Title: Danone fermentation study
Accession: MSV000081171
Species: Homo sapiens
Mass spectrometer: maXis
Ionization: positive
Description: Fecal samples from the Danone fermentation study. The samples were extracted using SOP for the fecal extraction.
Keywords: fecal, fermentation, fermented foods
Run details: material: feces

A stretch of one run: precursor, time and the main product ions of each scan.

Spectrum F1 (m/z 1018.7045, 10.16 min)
- 87.0427|6
- 99.0867|3
- 181.0812|3
- 229.1398|3
- 316.7119|2
- 355.2885|2
- 371.2457|3
- 452.8870|3
- 458.3066|3
- 476.3166|2
- 482.3022|3
- 563.3783|3
- 693.7200|2
- 737.4576|2
- 835.5659|2
- 836.8622|2
- 851.5677|3
- 853.6010|5
- 886.2652|3
- 906.3710|2
- 907.6368|3
- 911.6500|3
- 931.6019|2
- 979.6475|3
- 995.1877|5
- 1008.1472|2
- 1008.2142|3
- 1009.6721|4
- 1015.2273|12
- 1015.3572|3
- 1015.7156|10
- 1016.1083|3
- 1016.2170|19
- 1016.7310|19
- 1016.9274|3
- 1018.7070|100

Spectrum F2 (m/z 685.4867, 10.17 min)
- 87.0441|100
- 99.0794|48
- 115.0734|40
- 117.0904|98
- 233.1684|50
- 244.1709|30
- 247.8342|53
- 273.1885|54
- 285.8501|36
- 305.8748|29
- 371.2446|32
- 389.2615|28
- 403.2438|58
- 447.2965|63
- 561.3619|36
- 615.5126|30
- 621.4166|33
- 664.2029|29
- 679.4828|40
- 682.5320|42
- 683.4396|52
- 683.5443|38
- 683.8900|39

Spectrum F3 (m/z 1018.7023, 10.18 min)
- 87.0449|8
- 117.0928|2
- 145.0863|2
- 200.1167|2
- 203.1284|2
- 231.1630|2
- 256.1745|2
- 273.1836|3
- 389.2580|3
- 563.3746|2
- 621.4164|2
- 679.4598|2
- 680.4683|2
- 719.4941|2
- 738.5191|2
- 757.5147|2
- 853.5944|2
- 931.1285|2
- 994.6905|5
- 995.1783|2
- 995.6730|2
- 996.1677|2
- 1014.2495|2
- 1014.7543|2
- 1015.0732|2
- 1015.2146|11
- 1015.2960|2
- 1015.5698|2
- 1015.7056|21
- 1016.2310|21
- 1016.3696|2
- 1016.5258|2
- 1016.7250|17
- 1017.0526|2
- 1017.1526|3
- 1018.7010|100

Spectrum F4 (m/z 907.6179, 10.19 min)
- 99.0790|4
- 157.1207|6
- 175.1316|6
- 233.1721|6
- 264.1806|4
- 429.2773|5
- 485.3075|4
- 496.3307|6
- 501.3527|4
- 553.4874|4
- 554.3710|7
- 595.3768|5
- 615.5181|4
- 634.3751|4
- 659.6683|4
- 668.5358|4
- 835.6503|6
- 855.6363|4
- 856.0665|6
- 856.1091|5
- 859.9667|4
- 884.6166|7
- 884.9341|4
- 885.1068|10
- 885.6278|5
- 886.1179|6
- 903.6295|7
- 903.6852|11
- 904.1180|8
- 904.1813|4
- 904.6378|6
- 904.7164|6
- 905.1447|12
- 905.4025|7
- 905.6518|22
- 907.6179|100

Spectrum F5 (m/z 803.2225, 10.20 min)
- 81.0301|6
- 87.0421|8
- 117.0903|8
- 157.1235|5
- 186.1212|6
- 363.9118|5
- 380.2498|4
- 417.2549|5
- 496.8364|4
- 583.3841|7
- 621.4164|8
- 641.4417|7
- 781.6451|6
- 783.5417|6
- 786.8871|6
- 795.8901|6
- 799.2370|11
- 799.6287|36
- 799.9114|8
- 800.0369|4
- 800.5597|17
- 800.6336|20
- 800.8832|24
- 801.2256|29
- 801.5679|42
- 801.6694|9
- 803.2186|100

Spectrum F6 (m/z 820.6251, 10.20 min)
- 87.0421|7
- 175.1298|5
- 309.2789|4
- 338.1227|4
- 406.1511|5
- 447.5170|4
- 458.3675|4
- 467.3116|5
- 482.3101|4
- 497.3377|5
- 512.6707|6
- 513.3571|4
- 627.8373|6
- 641.5805|5
- 653.5058|5
- 757.9944|6
- 786.4985|6
- 787.0345|4
- 802.8834|6
- 816.5718|11
- 816.6359|5
- 816.6893|6
- 817.0650|5
- 817.5315|10
- 817.6113|11
- 817.6392|10
- 817.7018|8
- 817.8810|5
- 818.3651|5
- 818.5053|6
- 818.5417|7
- 818.6053|7
- 818.8868|5
- 819.0692|5
- 820.6270|100

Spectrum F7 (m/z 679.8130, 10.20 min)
- 87.0433|7
- 99.0795|5
- 117.0907|4
- 175.1330|3
- 186.1233|4
- 200.1198|5
- 215.1466|5
- 228.8184|4
- 229.1415|3
- 233.1832|4
- 273.1782|4
- 291.2225|3
- 325.2183|4
- 337.1066|39
- 338.1130|7
- 365.1356|100
- 366.1387|13
- 367.1428|3
- 389.2545|6
- 409.7713|3
- 438.2961|3
- 453.0662|3
- 467.3091|3
- 505.3366|4
- 563.3868|3
- 573.3546|3
- 583.4039|3
- 631.3949|5
- 632.4305|3
- 663.4526|5
- 676.7828|6
- 677.1159|6
- 677.4099|30
- 677.4722|9
- 677.7933|3

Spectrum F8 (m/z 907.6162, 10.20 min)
- 88.0492|4
- 93.0677|4
- 141.0704|3
- 248.1620|4
- 351.2623|3
- 366.1998|3
- 441.3066|3
- 513.3140|4
- 525.8433|3
- 572.3713|3
- 585.3928|3
- 595.4054|3
- 596.0587|3
- 597.4092|3
- 661.4396|5
- 673.0335|4
- 778.5482|3
- 817.5738|4
- 863.5660|4
- 864.5541|4
- 872.5624|3
- 884.6179|7
- 885.1015|7
- 885.6272|9
- 886.5865|3
- 903.1068|4
- 903.6203|10
- 903.7053|8
- 904.1125|4
- 904.6144|6
- 904.6652|5
- 904.7097|4
- 905.1390|17
- 905.2903|4
- 905.6460|20
- 907.6163|100

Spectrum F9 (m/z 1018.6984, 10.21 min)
- 81.0317|3
- 87.0452|4
- 117.0897|2
- 157.1253|2
- 164.8837|1
- 175.1350|2
- 203.1278|1
- 233.1757|2
- 261.1701|1
- 399.2449|1
- 467.8431|1
- 505.3272|1
- 561.3798|1
- 622.4224|1
- 649.9913|1
- 796.5677|1
- 855.5966|1
- 878.8288|1
- 922.6525|1
- 956.9149|1
- 965.6641|1
- 994.6809|3
- 995.1716|5
- 995.6901|3
- 995.9051|1
- 996.2081|2
- 1014.0719|1
- 1014.7455|1
- 1014.9832|1
- 1015.2120|13
- 1015.3202|2
- 1015.7129|17
- 1016.2258|25
- 1016.7299|14
- 1017.1279|1
- 1018.7010|100

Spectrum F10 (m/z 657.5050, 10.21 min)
- 81.0333|3
- 92.9733|4
- 117.0908|4
- 183.0999|3
- 218.1009|4
- 228.8291|6
- 275.1267|3
- 296.1963|3
- 298.1918|3
- 315.1710|3
- 317.1125|3
- 317.1736|93
- 318.1762|21
- 319.1857|3
- 331.2211|3
- 345.2110|3
- 346.1490|3
- 351.7509|3
- 359.2030|3
- 361.2284|4
- 362.2472|3
- 401.2580|4
- 434.3914|4
- 438.2650|4
- 475.2904|3
- 499.4194|4
- 588.5506|3
- 633.4512|4
- 635.8307|3
- 640.4525|3
- 653.5330|13
- 654.5311|36
- 655.3549|5
- 655.4874|16
- 655.5335|11
- 657.5050|100

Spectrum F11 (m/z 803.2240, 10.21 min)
- 82.0736|4
- 87.0451|6
- 101.0938|4
- 117.0900|6
- 133.0900|5
- 157.1239|5
- 175.1317|6
- 215.1492|5
- 467.8059|4
- 496.8326|5
- 554.3857|4
- 554.8771|5
- 563.3895|4
- 783.8849|5
- 795.5435|5
- 795.8924|4
- 799.5052|4
- 799.5521|10
- 799.6257|23
- 800.2399|4
- 800.5469|22
- 800.6289|14
- 800.8756|9
- 800.9006|10
- 801.0588|6
- 801.2319|21
- 801.5701|28
- 803.2210|100

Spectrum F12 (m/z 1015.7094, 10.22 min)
- 81.0306|22
- 87.0426|44
- 117.0901|26
- 185.1028|9
- 203.1289|17
- 313.2029|17
- 447.2940|18
- 505.3313|14
- 533.3361|9
- 591.3752|14
- 621.4247|12
- 666.7859|10
- 679.4580|16
- 737.4987|11
- 793.6225|10
- 796.5486|11
- 853.5778|9
- 853.6063|12
- 854.5823|10
- 931.6274|12
- 994.6838|39
- 995.1727|43
- 995.6855|21
- 996.1871|11
- 1011.6926|9
- 1012.7251|24
- 1012.7690|12
- 1013.2335|11
- 1013.7704|21
- 1013.9426|10
- 1015.7015|100

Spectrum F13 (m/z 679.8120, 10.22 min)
- 81.0304|4
- 87.0452|6
- 99.0787|6
- 117.0907|10
- 157.1236|3
- 200.1234|4
- 215.1448|3
- 233.1785|4
- 234.1832|3
- 255.1602|4
- 267.1713|3
- 273.1844|4
- 305.8742|3
- 313.1983|4
- 337.1057|39
- 338.1135|6
- 365.0749|5
- 365.1353|100
- 366.1393|20
- 367.1439|7
- 371.2419|4
- 380.2508|7
- 389.2484|7
- 409.2747|3
- 429.7830|3
- 466.3039|4
- 467.3165|7
- 503.3164|3
- 505.3393|4
- 525.3561|3
- 526.8530|3
- 621.4294|4
- 676.4956|4
- 676.7830|4
- 677.4131|29

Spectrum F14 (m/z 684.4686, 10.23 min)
- 81.0303|52
- 87.0448|100
- 99.0824|51
- 101.0709|35
- 117.0923|36
- 175.1339|70
- 186.1232|75
- 215.1436|42
- 233.1752|68
- 244.1659|53
- 247.8343|34
- 267.1774|59
- 273.1902|56
- 305.8734|44
- 331.2216|35
- 389.2549|30
- 409.2683|56
- 438.2860|79
- 447.2940|40
- 467.3090|32
- 496.3527|30
- 505.3290|52
- 554.8763|33
- 563.3824|32
- 621.4244|33
- 679.4678|75
- 681.4767|38
- 681.5652|49

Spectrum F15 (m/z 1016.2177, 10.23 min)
- 81.0307|18
- 87.0438|72
- 117.0884|13
- 145.0883|10
- 157.1231|18
- 175.1332|19
- 203.1260|26
- 233.1814|10
- 261.1703|16
- 319.2102|10
- 429.2824|13
- 447.2916|10
- 505.3352|11
- 563.3715|14
- 737.5218|15
- 742.0135|10
- 795.5490|18
- 853.5761|18
- 881.5643|11
- 912.6608|18
- 931.6170|11
- 957.6639|11
- 966.1620|12
- 967.1642|11
- 969.6698|11
- 994.6669|14
- 995.1776|37
- 995.6717|23
- 1012.7294|29
- 1013.2224|14
- 1013.7404|20
- 1016.2244|100

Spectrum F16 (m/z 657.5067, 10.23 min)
- 117.0881|5
- 151.1160|5
- 171.1054|6
- 185.1363|5
- 186.1368|7
- 243.1673|5
- 309.1490|6
- 312.2972|6
- 317.1396|8
- 317.1742|81
- 318.1752|11
- 337.1052|9
- 346.1978|5
- 348.2136|6
- 361.2456|5
- 369.2105|5
- 371.2091|6
- 371.2558|9
- 375.2579|8
- 377.9130|5
- 461.3961|6
- 487.3198|5
- 554.0732|5
- 614.7421|7
- 653.5292|9
- 653.7999|6
- 654.4265|6
- 654.5406|41
- 654.7126|5
- 654.9272|9
- 655.3714|5
- 655.4376|11
- 655.5251|9
- 655.7056|5
- 655.9179|7
- 657.5054|100

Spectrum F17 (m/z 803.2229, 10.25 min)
- 87.0433|3
- 117.0910|7
- 175.1342|4
- 215.1423|3
- 244.1624|3
- 273.1924|5
- 409.7726|4
- 410.2640|3
- 467.8130|4
- 505.3284|5
- 554.3769|3
- 612.9113|4
- 641.4447|3
- 698.9761|3
- 737.5007|3
- 795.5447|3
- 799.5532|5
- 799.6329|17
- 799.9084|3
- 800.5545|13
- 800.6248|6
- 800.8748|7
- 801.2305|22
- 801.4933|3
- 801.5602|18
- 801.6450|7
- 803.2216|100

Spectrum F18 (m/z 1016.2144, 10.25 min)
- 87.0428|90
- 115.0763|11
- 117.0879|14
- 145.0882|11
- 175.1310|16
- 200.1186|14
- 203.1301|20
- 229.1456|11
- 233.1743|18
- 258.1654|10
- 399.2331|10
- 505.3295|11
- 533.3100|9
- 563.3354|9
- 563.3745|12
- 679.4525|18
- 737.4998|13
- 795.5429|20
- 796.5424|11
- 853.6028|23
- 854.5867|19
- 912.6280|13
- 931.1240|11
- 974.7092|9
- 994.6931|16
- 995.1813|39
- 995.6709|35
- 996.1563|9
- 1009.2243|11
- 1012.7109|16
- 1013.2462|16
- 1013.7377|14
- 1014.2442|26
- 1016.2176|100

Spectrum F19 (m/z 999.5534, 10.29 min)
- 335.2243|1
- 337.1052|100
- 338.1085|16
- 339.1063|2
- 685.4373|16
- 686.4417|8
- 687.4376|2
- 995.6637|1
- 996.6799|1
- 999.5565|2

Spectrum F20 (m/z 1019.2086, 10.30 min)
- 87.0419|2
- 99.0812|2
- 117.0866|1
- 157.1223|1
- 175.1337|2
- 355.2874|2
- 505.3435|2
- 563.3821|2
- 621.4237|3
- 679.4450|1
- 680.4752|1
- 737.5059|2
- 738.5128|1
- 795.5472|3
- 797.5325|1
- 853.5847|1
- 854.5978|1
- 854.6273|1
- 893.7911|1
- 911.6064|2
- 965.7069|1
- 994.6793|4
- 995.1778|2
- 995.6779|2
- 996.1857|1
- 996.6960|1
- 1014.7670|1
- 1015.2108|7
- 1015.2749|2
- 1015.7097|7
- 1016.2187|10
- 1016.7296|12
- 1017.2303|7
- 1017.5952|3
- 1017.6838|45
- 1019.2106|100

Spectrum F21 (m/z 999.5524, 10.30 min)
- 337.1058|100
- 338.1092|16
- 339.1129|3
- 341.2381|1
- 685.4364|20
- 686.4347|6
- 687.4319|2
- 995.6477|1
- 997.7183|1
- 999.5540|4

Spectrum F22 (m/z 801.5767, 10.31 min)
- 81.0300|36
- 87.0438|100
- 117.0899|36
- 262.2554|82
- 280.2687|38
- 313.2029|46
- 409.2675|90
- 438.2928|42
- 467.3034|39
- 525.3529|38
- 525.8549|40
- 554.3893|47
- 621.4216|47
- 670.9609|54
- 679.4615|34
- 712.5079|41
- 737.5121|51
- 780.6302|55
- 795.5469|89
- 797.6256|52
- 798.6093|37
- 799.5332|61
- 799.5805|62
- 799.6146|62
- 799.8993|36

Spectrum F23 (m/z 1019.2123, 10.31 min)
- 81.0294|1
- 87.0431|3
- 99.0824|1
- 115.0768|1
- 117.0919|1
- 186.1246|1
- 273.1695|1
- 357.2118|1
- 389.2502|1
- 447.3054|1
- 563.3712|1
- 564.3817|1
- 621.4344|1
- 679.4617|2
- 680.4754|1
- 686.7789|1
- 737.5013|1
- 795.5497|1
- 853.5825|1
- 911.6201|2
- 970.6986|1
- 979.6518|1
- 994.6802|2
- 995.1852|2
- 995.6724|2
- 996.1656|1
- 1015.2039|8
- 1015.7155|9
- 1016.2290|13
- 1016.7293|19
- 1017.1095|1
- 1017.2301|10
- 1017.6841|28
- 1019.2094|100

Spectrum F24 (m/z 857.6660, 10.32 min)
- 87.0443|3
- 107.0860|3
- 117.0905|4
- 175.1302|3
- 233.1713|3
- 283.2621|4
- 284.2722|3
- 302.2101|4
- 371.2372|3
- 467.8143|4
- 525.8533|4
- 554.3783|3
- 583.3892|4
- 679.4567|4
- 737.5074|6
- 786.5603|3
- 801.5589|4
- 802.8836|8
- 803.2228|7
- 803.5455|6
- 803.9098|6
- 853.6030|9
- 853.6570|5
- 854.5931|5
- 854.6618|8
- 855.5298|4
- 855.6617|8
- 855.7177|7
- 856.1090|3
- 857.6681|100

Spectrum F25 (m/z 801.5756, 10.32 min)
- 87.0441|30
- 117.0882|19
- 262.2505|39
- 409.2735|23
- 438.2879|29
- 447.2946|22
- 467.3089|26
- 467.8099|21
- 496.3329|28
- 505.3388|21
- 525.3405|19
- 554.3779|19
- 563.3771|25
- 583.3940|16
- 583.8964|19
- 618.5840|29
- 621.4224|20
- 679.4637|23
- 737.5083|21
- 738.5124|22
- 780.6266|27
- 795.5481|25
- 796.5523|24
- 798.5397|18
- 798.6272|19
- 799.5535|30
- 799.6006|39
- 801.5676|100

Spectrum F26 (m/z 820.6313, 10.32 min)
- 87.0446|28
- 90.9784|28
- 157.1222|30
- 169.1928|29
- 301.2019|38
- 338.1100|28
- 351.2183|45
- 398.1096|29
- 409.2676|43
- 519.6776|28
- 563.4127|36
- 685.4399|78
- 686.4393|100
- 706.4927|29
- 749.6407|32
- 763.0143|39
- 775.9496|30
- 788.0687|35
- 800.5549|46
- 802.9124|43
- 803.2289|69
- 803.5476|50
- 803.9044|74
- 812.5235|28
- 816.5693|68
- 817.0737|40
- 817.2755|31
- 817.4368|44
- 817.5482|45
- 817.5895|28
- 817.6536|75
- 818.5835|63
- 818.6561|43
- 818.7181|28

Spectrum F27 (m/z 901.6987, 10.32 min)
- 87.0422|3
- 101.0703|3
- 242.2811|2
- 255.0145|3
- 283.2664|4
- 389.2556|2
- 554.3848|5
- 613.4099|5
- 615.4245|3
- 670.9986|3
- 735.6651|3
- 766.8126|3
- 815.5593|2
- 841.9051|2
- 878.5834|4
- 895.2495|2
- 897.6792|6
- 897.7285|7
- 897.9766|3
- 898.6437|7
- 898.7239|4
- 898.9388|4
- 899.0718|3
- 899.1373|5
- 899.2685|5
- 899.6303|24
- 899.7616|4
- 899.9628|16
- 901.6970|100

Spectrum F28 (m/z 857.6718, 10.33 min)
- 87.0446|3
- 101.0691|3
- 117.0896|6
- 157.1178|4
- 186.1257|2
- 196.1700|3
- 233.1724|3
- 283.2617|5
- 284.2790|2
- 447.3046|3
- 496.3373|4
- 523.3922|3
- 555.3854|3
- 621.9620|3
- 680.6306|3
- 802.8998|7
- 803.2183|6
- 803.5602|8
- 803.8814|3
- 853.5312|3
- 853.5808|7
- 853.6613|6
- 853.7264|5
- 854.6109|4
- 854.6509|6
- 854.6995|4
- 855.5993|5
- 855.6480|7
- 855.8618|3
- 857.6688|100

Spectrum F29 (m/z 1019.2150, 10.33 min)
- 87.0428|3
- 145.0830|1
- 355.2807|2
- 372.2673|1
- 447.2993|3
- 505.3343|3
- 520.9368|1
- 563.3935|2
- 679.4580|3
- 735.4831|1
- 737.4918|3
- 795.5414|4
- 796.5427|2
- 823.5379|1
- 853.5786|2
- 912.6246|2
- 937.1257|1
- 969.6844|2
- 970.6826|1
- 988.6601|1
- 994.6793|2
- 995.1824|3
- 995.6833|1
- 996.1833|1
- 1007.6934|1
- 1015.1946|4
- 1015.7147|6
- 1016.2297|10
- 1016.7252|12
- 1016.8068|2
- 1017.1432|1
- 1017.2206|6
- 1017.2883|2
- 1017.5267|2
- 1017.6843|26
- 1019.2075|100

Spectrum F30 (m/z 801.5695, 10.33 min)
- 117.0927|13
- 175.1349|20
- 215.1478|13
- 244.1635|17
- 262.2509|13
- 389.2589|16
- 438.2846|16
- 447.2931|15
- 496.3344|19
- 525.8678|13
- 554.3788|26
- 612.4131|24
- 618.5668|12
- 679.4611|13
- 737.5024|14
- 738.4982|12
- 795.5335|15
- 797.5497|13
- 798.5580|16
- 798.6237|16
- 799.5982|25
- 799.9034|19
- 801.5697|100

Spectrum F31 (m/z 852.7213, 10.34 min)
- 87.0446|10
- 113.1404|6
- 117.0947|13
- 175.1390|8
- 191.1125|6
- 283.2649|100
- 284.2623|14
- 287.1997|6
- 389.2549|12
- 391.2674|6
- 431.3419|6
- 439.9514|9
- 447.2889|6
- 496.3350|7
- 554.8619|6
- 565.4059|15
- 565.4431|14
- 612.4172|7
- 685.4873|9
- 686.4658|6
- 737.4970|8
- 789.5736|9
- 795.5469|11
- 802.8909|17
- 803.5387|8
- 803.8831|8
- 815.5436|8
- 817.9369|6
- 849.5800|25
- 849.6255|14
- 849.6850|34
- 850.0864|22
- 850.5756|11
- 850.6978|26
- 851.0740|13
- 852.7159|54

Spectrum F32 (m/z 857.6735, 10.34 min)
- 81.0318|3
- 87.0429|3
- 101.0703|2
- 175.1352|4
- 186.1266|2
- 283.2635|5
- 284.2656|5
- 305.8783|2
- 438.2914|6
- 505.3418|2
- 554.3761|2
- 554.8751|2
- 563.3914|4
- 583.8896|4
- 641.4067|2
- 789.5829|2
- 795.5353|3
- 802.2208|3
- 802.8884|9
- 803.2143|5
- 803.5600|5
- 803.8862|6
- 853.4705|3
- 853.5289|3
- 853.6385|7
- 853.7146|9
- 854.5807|4
- 854.6604|4
- 854.7160|5
- 855.6431|12
- 857.6693|100

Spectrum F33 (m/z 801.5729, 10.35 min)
- 101.0967|14
- 117.0919|12
- 186.1234|14
- 247.8278|11
- 305.8721|16
- 331.2280|9
- 371.2374|11
- 380.2458|11
- 389.2500|14
- 409.2668|14
- 438.2898|17
- 467.8250|12
- 496.3267|14
- 505.3389|12
- 525.3543|10
- 554.3754|15
- 563.3799|11
- 621.4201|15
- 679.4560|9
- 737.5030|17
- 795.5422|13
- 795.9009|10
- 797.5761|13
- 797.6227|10
- 797.6789|11
- 798.5358|11
- 798.5975|12
- 799.6043|16
- 799.6313|18
- 801.5705|100

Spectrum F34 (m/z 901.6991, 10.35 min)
- 101.0686|3
- 248.1671|3
- 273.1891|3
- 283.2638|12
- 284.2669|11
- 305.2065|3
- 349.2264|3
- 438.3065|3
- 466.3122|3
- 612.4232|3
- 613.3748|4
- 618.5026|4
- 649.5034|4
- 670.9793|3
- 679.4631|4
- 736.4805|4
- 737.5011|5
- 878.5970|5
- 879.0883|4
- 894.5009|3
- 897.6509|5
- 897.7521|6
- 898.2944|4
- 898.6053|4
- 898.6484|5
- 898.7512|3
- 898.9206|3
- 898.9879|8
- 899.1209|7
- 899.6172|26
- 899.7455|6
- 899.9553|20
- 900.1312|8
- 901.6972|100

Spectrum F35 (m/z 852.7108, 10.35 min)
- 99.0805|8
- 117.0917|9
- 175.1361|10
- 283.2634|100
- 284.2652|8
- 302.2147|9
- 317.1756|8
- 365.2666|10
- 380.2474|10
- 422.9618|8
- 505.3248|10
- 565.4178|13
- 566.4155|12
- 566.4395|12
- 583.9036|18
- 641.4265|9
- 687.5007|11
- 796.5375|9
- 802.8775|13
- 803.2286|13
- 803.5572|26
- 803.8734|11
- 804.2090|10
- 805.5202|11
- 827.5823|9
- 837.7061|9
- 848.6339|11
- 849.3682|11
- 849.5823|21
- 849.6923|31
- 850.0854|33
- 850.5671|11
- 850.6732|16
- 850.7132|13
- 851.0732|10
- 852.7076|51

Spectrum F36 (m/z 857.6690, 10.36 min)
- 87.0450|3
- 101.0755|2
- 101.0927|2
- 117.0935|4
- 157.1244|3
- 175.1368|4
- 177.1191|3
- 273.1866|3
- 273.2090|3
- 283.2657|5
- 284.2697|4
- 363.9128|3
- 380.2461|2
- 505.3412|3
- 796.5522|2
- 802.8890|7
- 803.2286|13
- 803.5536|7
- 803.8764|6
- 804.5671|4
- 853.5892|5
- 853.7122|5
- 854.5801|3
- 854.6406|5
- 854.7175|5
- 854.7594|4
- 855.4613|2
- 855.5879|3
- 855.6628|9
- 855.7383|2
- 855.8396|2
- 857.6732|100

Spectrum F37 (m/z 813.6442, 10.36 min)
- 87.0468|2
- 99.0800|4
- 101.0699|7
- 115.0747|5
- 117.0841|3
- 210.0695|2
- 283.2618|4
- 313.2104|2
- 337.1122|3
- 379.1882|2
- 429.2709|3
- 457.2754|2
- 531.3137|3
- 534.2597|4
- 536.2733|3
- 563.4139|2
- 640.4405|2
- 728.5001|3
- 742.9932|2
- 779.7209|2
- 792.6033|2
- 809.5972|6
- 809.6442|7
- 810.5598|3
- 810.6300|6
- 810.9093|3
- 811.3132|3
- 811.5487|5
- 811.5896|7
- 811.6368|8
- 812.0722|5
- 813.6458|100

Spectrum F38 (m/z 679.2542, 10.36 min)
- 81.0313|8
- 99.0790|4
- 101.0960|8
- 117.0921|4
- 175.1351|5
- 233.1785|7
- 247.8296|13
- 271.0163|4
- 273.1918|6
- 337.1061|51
- 338.1063|12
- 365.1370|100
- 366.1394|20
- 380.2485|7
- 389.2532|5
- 409.2802|5
- 409.7810|5
- 439.2101|6
- 447.3014|5
- 467.3176|5
- 495.2736|5
- 496.3372|5
- 505.3313|4
- 524.3465|4
- 525.3227|5
- 551.3261|10
- 563.3769|5
- 607.3892|8
- 631.3974|8
- 663.4501|15
- 664.4399|5
- 675.4507|6
- 675.9532|9
- 676.4645|6
- 677.4139|52
- 677.5145|8

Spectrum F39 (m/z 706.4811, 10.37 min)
- 81.0291|7
- 87.0441|9
- 142.9414|5
- 157.1031|4
- 162.9957|5
- 199.9027|4
- 257.1578|4
- 343.1569|4
- 365.1352|100
- 366.1445|8
- 438.2781|4
- 629.7386|4
- 641.5088|8
- 671.9570|5
- 686.7953|14
- 687.1290|25
- 703.5146|10
- 703.5597|14
- 703.8092|9
- 704.1567|8
- 704.4681|11
- 704.5366|5
- 704.8184|12
- 704.9725|8
- 706.4805|54

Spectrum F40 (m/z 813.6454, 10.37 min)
- 99.0812|2
- 101.0710|6
- 108.0870|2
- 148.0928|1
- 153.1394|2
- 233.1506|2
- 283.2667|2
- 284.2658|2
- 347.1702|1
- 454.7681|1
- 496.3309|2
- 501.3187|2
- 531.4086|2
- 561.3559|2
- 670.4611|2
- 686.4423|1
- 727.1418|1
- 765.5250|3
- 791.5286|3
- 809.5464|2
- 809.5894|4
- 809.6884|2
- 810.6234|3
- 810.6985|4
- 811.5488|3
- 811.6189|9
- 811.7368|2
- 811.8661|3
- 812.0672|8
- 813.6462|100
